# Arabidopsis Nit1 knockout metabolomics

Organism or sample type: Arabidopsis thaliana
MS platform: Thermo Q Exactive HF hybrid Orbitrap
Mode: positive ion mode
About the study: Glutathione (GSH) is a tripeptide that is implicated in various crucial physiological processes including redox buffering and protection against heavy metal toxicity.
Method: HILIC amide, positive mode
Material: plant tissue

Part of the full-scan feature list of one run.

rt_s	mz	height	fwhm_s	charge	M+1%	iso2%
430	396.1771	1.6e6	2	1	20	-
431	252.2073	4.7e6	2	1	14	-
431	100.0758	5.5e6	18	-	-	-
432	146.0603	2.8e6	2	1	9	-
432	325.1398	1.9e6	3	-	-	-
432	323.0565	1.4e6	3	1	13	10
432	576.2295	2.3e6	2	1	23	-
433	386.1307	5.5e6	2	1	17	6
433	224.0777	4.8e6	2	1	8	8
433	335.0742	2.1e6	4	1	12	10
433	541.9997	2.0e6	2	1	20	24
433	504.0435	1.4e6	2	1	19	18
433	483.1143	1.2e6	2	1	20	-
433	228.0458	1.0e6	3	1	9	9
433	303.1932	9.8e5	2	1	12	-
434	256.2023	1.7e6	2	1	15	-
434	74.0965	3.6e6	2	-	-	-
435	282.1201	7.4e6	2	1	13	-
435	215.0505	3.1e6	2	1	8	-
435	217.1186	3.1e6	3	1	9	-
435	320.0760	1.1e6	2	1	12	-
436	176.0111	4.4e6	3	1	8	7
437	522.2010	3.4e6	3	1	31	6
437	469.2299	1.2e6	3	1	21	-
437	174.0352	8.1e6	3	1	5	6
437	260.0535	7.8e6	10	1	10	-
437	70.0653	7.1e6	3	1	5	-
437	118.0686	5.2e6	3	1	6	-
437	271.1511	3.9e6	2	1	15	-
437	133.0320	3.2e6	3	-	-	-
437	300.0484	1.8e6	2	1	7	-
437	225.9703	1.2e6	3	-	-	-
438	439.2191	8.9e6	2	1	21	-
438	158.0612	3.5e6	3	1	5	-
438	305.1210	3.4e6	2	1	12	-
438	123.0554	3.0e6	3	-	-	-
438	279.1109	1.8e6	4	1	18	-
438	267.1109	1.1e6	8	-	-	-
438	345.1247	1.1e6	2	-	-	-
438	127.0390	9.8e5	3	-	-	-
439	288.1035	8.7e6	2	1	14	7
440	422.1661	6.2e6	3	1	18	-
440	443.0955	4.6e6	7	1	20	6
440	409.1110	6.2e6	3	1	18	-
440	145.0497	2.8e6	3	-	-	-
440	225.0759	2.6e6	3	1	14	-
440	309.0407	2.3e6	3	1	11	12
440	85.0285	1.9e6	4	-	-	-
440	432.1869	1.5e6	3	1	21	-
440	207.0654	1.4e6	3	-	-	-
440	100.0759	5.2e6	3	-	-	-
441	263.0531	6.6e6	3	1	10	6
441	88.0758	6.6e6	8	-	-	-
441	244.2136	3.5e6	2	-	-	-
441	127.0391	2.3e6	3	-	-	-
441	543.1480	1.8e6	3	1	28	-
441	247.0792	1.3e6	3	-	-	-
441	246.1339	1.1e6	7	-	-	-
442	197.0325	3.2e6	3	1	3	8
442	85.0285	2.7e6	3	-	-	-
442	181.0584	2.1e6	3	-	-	-
443	141.0660	6.4e6	3	1	8	-
443	227.0430	1.7e6	3	-	-	-
443	332.1344	1.4e6	13	1	18	-
443	100.0758	5.2e6	17	-	-	-
443	397.0747	9.0e6	4	-	-	-
443	234.0200	2.5e6	8	-	-	-
443	380.0776	2.2e6	3	1	22	13
443	284.0899	2.1e6	5	1	11	6
443	379.0829	1.7e6	4	-	-	-
443	248.0324	1.5e6	3	-	-	-
443	160.0970	1.1e6	3	-	-	-
444	85.0285	3.3e6	2	-	-	-
445	253.0588	6.6e6	3	1	10	5
445	118.0864	6.1e6	4	-	-	-
445	305.1211	3.6e6	3	1	11	-
445	127.0391	3.4e6	3	-	-	-
445	237.0847	2.3e6	4	-	-	-
445	234.0280	1.7e6	6	-	-	-
445	398.0781	1.7e6	4	-	-	-
445	427.1212	1.4e6	8	-	-	-
445	116.0708	1.4e6	7	-	-	-
445	519.1481	1.4e6	6	1	26	-
445	215.1025	1.2e6	3	-	-	-
445	198.0975	8.2e6	13	-	-	-
446	145.0497	5.3e6	11	1	7	-
446	219.0369	2.3e6	11	-	-	-
446	203.0615	1.4e6	7	-	-	-
446	405.1163	2.1e6	4	1	18	-
446	130.0500	1.8e6	2	-	-	-
446	235.0228	1.6e6	8	1	6	-
446	553.1801	1.4e6	3	1	24	-
446	359.0856	1.4e6	3	-	-	-
446	219.0431	1.0e6	4	-	-	-
447	214.0749	7.9e6	2	1	7	4
447	356.1568	4.0e6	2	1	15	-
447	72.0445	3.7e6	2	-	-	-
447	116.0707	3.2e6	3	-	-	-
447	201.1713	3.0e6	2	1	9	-
447	124.0871	2.8e6	3	-	-	-
447	84.0445	1.2e6	6	-	-	-
447	200.0324	1.0e6	4	-	-	-
447	416.1204	9.9e5	2	-	-	-
448	217.0509	8.8e6	6	1	7	8
448	236.0565	7.5e6	2	-	-	-
448	134.0813	4.0e6	5	-	-	-
448	244.0794	3.6e6	4	1	7	-
448	274.0125	3.6e6	2	-	-	-
448	74.0965	3.3e6	2	-	-	-
448	291.1666	2.4e6	10	1	14	-
448	249.0374	2.3e6	4	-	-	-
448	289.9865	1.7e6	2	-	-	-
448	280.0220	1.2e6	2	-	-	-
448	397.1657	9.9e5	2	-	-	-
448	394.2011	2.1e6	4	1	18	-
448	228.1708	1.2e6	3	-	-	-
449	383.1165	3.5e6	8	-	-	-
449	131.1292	1.0e6	3	-	-	-
449	349.0900	3.8e6	3	-	-	-
449	74.0965	3.2e6	3	-	-	-
450	339.0481	8.5e6	3	1	14	6
450	323.0741	5.6e6	2	1	14	-
450	277.1220	4.9e6	2	1	13	-
450	401.0486	3.4e6	2	-	-	-
450	553.1801	2.8e6	4	1	26	11
450	512.0097	2.2e6	2	1	18	21
450	527.9837	2.2e6	2	1	18	21
450	147.0896	1.9e6	3	-	-	-
450	385.0747	1.7e6	2	-	-	-
450	380.1192	1.6e6	2	1	13	-
450	97.0286	1.5e6	13	-	-	-
450	385.0535	1.4e6	2	-	-	-
450	199.1808	1.3e6	2	-	-	-
450	188.1283	1.1e6	4	-	-	-
450	163.0602	1.9e6	13	-	-	-
450	286.1499	1.7e6	5	-	-	-
450	314.1449	1.5e6	4	-	-	-
450	245.1498	1.4e6	2	-	-	-
450	237.0873	1.3e6	2	-	-	-
451	452.0718	8.9e6	3	1	16	11
451	490.0277	5.2e6	3	1	16	18
451	353.1712	5.2e6	2	1	18	-
451	142.0687	3.7e6	2	-	-	-
451	246.1339	3.7e6	2	-	-	-
451	378.1399	3.6e6	2	1	16	-
451	158.0813	3.3e6	2	-	-	-
451	240.1267	3.0e6	3	1	9	5
451	102.0551	2.8e6	2	-	-	-
451	410.0709	2.4e6	3	1	15	-
451	139.0391	2.4e6	2	-	-	-
451	474.0539	2.3e6	3	1	14	-
451	394.0968	1.8e6	3	1	15	-
451	318.1187	1.6e6	3	-	-	-
451	310.1289	1.4e6	2	-	-	-
451	196.0641	1.4e6	2	-	-	-
451	96.0809	1.3e6	2	-	-	-
451	204.0869	1.3e6	3	-	-	-
451	250.0924	1.2e6	2	-	-	-
451	97.0887	1.2e6	2	-	-	-
451	192.0513	1.2e6	3	-	-	-
451	497.1296	1.2e6	3	-	-	-
451	339.0933	1.1e6	2	-	-	-
451	346.1501	1.1e6	2	-	-	-
451	176.0919	1.0e6	3	-	-	-
451	219.1341	1.0e6	3	-	-	-
451	199.0603	9.8e5	2	-	-	-
452	120.0657	2.8e6	3	-	-	-
452	510.1822	2.2e6	3	1	22	-
452	203.1392	1.5e6	3	1	10	17
452	146.0816	1.4e6	7	1	9	-
452	280.1758	6.1e6	2	1	14	-
452	271.0217	1.8e6	2	-	-	-
452	217.1186	1.5e6	3	1	13	-
452	307.0793	7.4e6	2	1	9	6
452	182.0815	6.9e6	2	1	9	-
452	349.0901	6.6e6	2	1	12	7
452	299.0557	4.6e6	2	1	10	12
452	249.0374	4.1e6	2	-	-	-
452	531.1117	1.9e6	2	-	-	-
452	133.1104	1.4e6	2	-	-	-
452	565.1358	1.4e6	2	-	-	-
452	258.0202	1.3e6	1	-	-	-
452	89.1074	1.1e6	2	-	-	-
453	160.0792	8.9e6	5	1	9	-
453	291.1054	8.3e6	5	1	10	-
453	383.0954	6.6e6	2	1	15	-
453	217.0508	6.5e6	2	1	9	5
453	333.1162	4.7e6	2	1	14	-
453	220.0641	3.4e6	2	-	-	-
453	203.2233	2.6e6	2	-	-	-
453	146.1653	2.6e6	2	-	-	-
453	242.0462	2.4e6	1	-	-	-
453	527.1799	1.8e6	2	1	27	-
453	537.2061	1.7e6	4	1	28	-
453	549.1619	1.5e6	2	1	27	-
453	515.1375	1.2e6	2	-	-	-
453	391.1268	1.0e6	2	-	-	-
453	381.2112	1.0e6	2	-	-	-
453	146.0636	7.1e6	24	-	-	-
453	236.1318	6.6e6	2	1	12	-
453	70.0653	5.9e6	1	-	-	-
453	375.1531	2.1e6	1	1	21	-
453	321.0375	1.9e6	2	-	-	-
453	252.0125	1.2e6	1	-	-	-
453	327.1225	9.1e6	1	1	14	5
453	72.0809	8.3e6	5	1	5	-
453	258.1139	4.2e6	2	-	-	-
453	308.1221	3.6e6	1	-	-	-
453	130.0864	3.3e6	2	-	-	-
453	329.1380	2.3e6	1	-	-	-
453	211.0695	1.3e6	1	-	-	-
453	445.0924	1.2e6	1	-	-	-
455	162.0503	3.6e6	2	-	-	-
455	256.0229	7.8e6	3	1	7	-
455	178.9929	6.7e6	5	-	-	-
455	64.0160	6.1e6	2	-	-	-
455	221.0036	6.0e6	5	1	8	-
455	177.1562	5.7e6	2	-	-	-
455	550.0079	3.5e6	2	-	-	-
455	226.9517	3.1e6	2	-	-	-
455	225.0348	2.1e6	5	-	-	-
455	274.0900	1.9e6	3	-	-	-
455	158.9643	1.7e6	2	-	-	-
455	200.9749	1.7e6	2	-	-	-
455	180.0744	1.6e6	3	-	-	-
455	184.0405	1.2e6	3	-	-	-
455	150.9980	1.2e6	4	-	-	-
455	200.0178	1.1e6	2	-	-	-
455	242.9855	1.1e6	3	-	-	-
455	324.0104	1.1e6	2	-	-	-
455	195.0243	1.1e6	4	-	-	-
455	182.0613	9.9e5	3	-	-	-
455	271.0405	1.1e6	5	-	-	-
456	90.9768	7.2e6	3	-	-	-
456	138.0527	6.2e6	3	-	-	-
456	130.0864	6.0e6	3	-	-	-
456	116.0653	3.1e6	2	-	-	-
457	236.0718	4.2e6	4	-	-	-
457	162.0585	6.1e6	7	-	-	-
457	213.0372	6.0e6	5	-	-	-
457	170.0483	3.1e6	5	-	-	-
457	154.1680	2.8e6	4	-	-	-
457	192.0302	2.5e6	5	-	-	-
457	218.0284	1.8e6	5	-	-	-
457	228.0846	1.3e6	4	-	-	-
457	182.0789	9.7e5	5	-	-	-
458	178.0357	8.0e6	7	1	8	-
458	87.0442	7.4e6	5	1	4	3
458	276.0032	3.4e6	6	-	-	-
458	240.0506	2.5e6	7	-	-	-
458	114.0375	1.9e6	6	-	-	-
458	286.1401	1.7e6	5	-	-	-
458	446.0223	1.7e6	6	-	-	-
458	294.1004	1.6e6	6	-	-	-
458	366.0656	1.5e6	6	-	-	-
458	190.0712	1.3e6	5	-	-	-
458	130.0864	8.9e6	3	1	9	-
458	132.0479	8.6e6	6	1	7	6
458	86.0602	6.5e6	5	1	5	-
458	182.0306	3.2e6	6	-	-	-
458	130.0323	1.7e6	5	-	-	-
458	128.0707	1.4e6	14	-	-	-
458	128.0529	1.4e6	5	-	-	-
458	553.1193	1.4e6	4	-	-	-
458	441.0676	1.3e6	2	-	-	-
458	575.1015	1.2e6	3	-	-	-
458	317.0855	1.0e6	2	-	-	-
458	319.1293	1.0e6	2	-	-	-
458	308.1221	9.0e6	3	1	10	-
458	250.0149	8.4e6	4	1	21	9
458	244.0794	6.8e6	3	1	13	-
458	445.0925	6.1e6	3	1	16	4
458	315.1223	5.7e6	3	1	12	25
458	240.0845	5.4e6	4	1	11	-
458	275.0675	4.9e6	2	1	7	-
458	344.0838	4.7e6	6	1	8	-
458	319.1003	4.6e6	3	-	-	-
458	468.0046	4.4e6	5	-	-	-
458	375.1531	3.9e6	3	1	26	-
458	210.0376	3.7e6	3	-	-	-
458	168.0455	3.6e6	7	-	-	-
458	211.0692	3.4e6	4	-	-	-
458	289.0897	3.0e6	3	-	-	-
458	257.0634	2.9e6	4	-	-	-
458	316.0830	2.8e6	3	-	-	-
458	497.9942	2.8e6	4	1	9	-
458	331.1004	2.7e6	6	-	-	-
458	693.0720	2.6e6	3	1	23	30
458	342.1763	2.6e6	7	-	-	-
458	349.1110	2.5e6	5	-	-	-
458	330.1160	2.3e6	3	-	-	-
458	347.0952	2.1e6	4	-	-	-
458	205.0685	1.9e6	2	-	-	-
458	235.0690	1.6e6	5	-	-	-
458	316.1371	1.6e6	3	-	-	-
458	268.0796	1.4e6	2	-	-	-
458	324.0940	1.3e6	3	-	-	-
458	298.1150	1.2e6	3	-	-	-
458	87.0265	1.2e6	7	-	-	-
458	423.1100	1.2e6	3	-	-	-
458	413.0694	1.1e6	5	-	-	-
458	246.0976	1.1e6	3	-	-	-
458	226.0689	1.1e6	3	-	-	-
458	297.1061	1.1e6	3	-	-	-
459	197.0537	3.1e6	3	-	-	-
459	130.0501	2.8e6	4	-	-	-
459	199.0216	1.8e6	3	-	-	-
459	218.0461	1.7e6	3	-	-	-
459	299.1342	1.3e6	5	-	-	-
459	174.0335	1.1e6	3	-	-	-
459	145.0497	3.7e6	3	-	-	-
459	85.0285	2.8e6	5	-	-	-
459	163.0603	2.0e6	4	-	-	-
459	127.0392	1.8e6	4	-	-	-
459	238.0922	1.6e6	4	-	-	-
459	97.0286	1.2e6	4	-	-	-
460	375.0904	2.4e6	4	-	-	-
460	137.0810	1.0e6	4	-	-	-
460	225.0758	9.9e5	2	-	-	-
460	100.0758	6.1e6	5	-	-	-
460	316.1606	5.1e6	4	-	-	-
460	219.0266	4.2e6	2	-	-	-
460	218.1026	3.9e6	5	-	-	-
460	205.0571	3.5e6	3	-	-	-
460	80.2772	2.2e6	3	-	-	-
460	66.1157	1.9e6	2	-	-	-
460	257.1169	1.6e6	5	-	-	-
460	390.1374	1.5e6	2	-	-	-
460	80.2787	1.4e6	3	-	-	-
460	101.0599	1.4e6	6	-	-	-
460	239.1030	1.4e6	2	-	-	-
460	368.0778	1.3e6	2	-	-	-
460	346.0960	1.2e6	2	-	-	-
460	116.0776	1.1e6	5	-	-	-
460	189.1236	1.1e6	3	-	-	-
460	175.1405	3.8e6	2	-	-	-
460	224.0770	2.3e6	2	-	-	-
461	263.0741	7.9e6	2	-	-	-
461	154.1557	3.0e6	2	-	-	-
461	247.1404	2.6e6	3	-	-	-
461	186.0875	2.0e6	2	-	-	-
461	291.0512	1.7e6	2	-	-	-
461	225.0850	1.6e6	2	-	-	-
461	444.1149	1.4e6	2	-	-	-
461	153.6806	1.4e6	1	-	-	-
461	152.6389	1.4e6	2	-	-	-
461	227.1393	8.1e6	4	1	15	-
461	160.0970	7.9e6	6	-	-	-
461	187.0369	6.4e6	3	-	-	-
461	74.0965	4.4e6	4	-	-	-
461	263.0565	3.6e6	3	-	-	-
461	209.0189	3.6e6	2	-	-	-
461	245.0062	1.6e6	2	-	-	-
461	512.2068	1.2e6	3	-	-	-
461	491.1642	9.1e6	2	1	26	-
461	407.0988	8.9e6	3	1	17	-
461	469.1824	8.0e6	2	1	25	4
461	302.1351	5.1e6	3	1	14	-
461	161.0381	2.1e6	2	-	-	-
461	119.0897	2.0e6	2	-	-	-
461	507.1382	1.7e6	2	-	-	-
461	255.0591	1.5e6	1	-	-	-
461	191.1029	1.1e6	3	-	-	-
461	315.0990	1.1e6	2	-	-	-
461	285.1085	1.0e6	2	-	-	-
462	385.1171	7.5e6	2	1	15	-
462	272.1343	3.8e6	2	-	-	-
462	112.9999	3.5e6	3	-	-	-
462	430.1746	2.0e6	2	1	19	-
462	143.0817	1.4e6	2	-	-	-
462	74.0602	9.8e5	7	-	-	-
462	423.0728	5.2e6	2	-	-	-
462	300.1657	3.6e6	2	1	15	-
462	255.1077	2.3e6	2	1	16	-
462	190.1076	1.9e6	6	1	17	-
462	159.0767	1.8e6	4	-	-	-
462	223.0638	1.1e6	6	-	-	-
463	249.0374	8.9e6	3	1	10	7
463	228.1081	8.2e6	2	1	8	-
463	175.1080	7.6e6	2	1	7	-
463	219.1343	4.1e6	2	1	9	-
463	261.1160	4.0e6	2	-	-	-
463	228.1710	4.0e6	2	1	12	-
463	217.0896	3.7e6	2	-	-	-
463	305.1423	3.0e6	2	-	-	-
463	352.2237	2.6e6	2	1	15	-
463	129.0370	2.4e6	29	-	-	-
463	255.1455	2.2e6	2	-	-	-
463	191.1215	1.7e6	17	-	-	-
463	268.1217	1.7e6	3	1	16	-
463	163.0901	1.7e6	19	-	-	-
463	210.0976	1.6e6	3	-	-	-
463	279.0480	1.4e6	3	-	-	-
463	388.1818	1.2e6	3	1	28	-
463	360.1884	1.1e6	2	-	-	-
463	391.1236	1.0e6	2	-	-	-
463	193.0709	1.0e6	3	-	-	-
463	176.0920	9.7e5	6	-	-	-
463	279.0304	9.6e5	3	-	-	-
463	213.1237	6.2e6	5	1	13	-
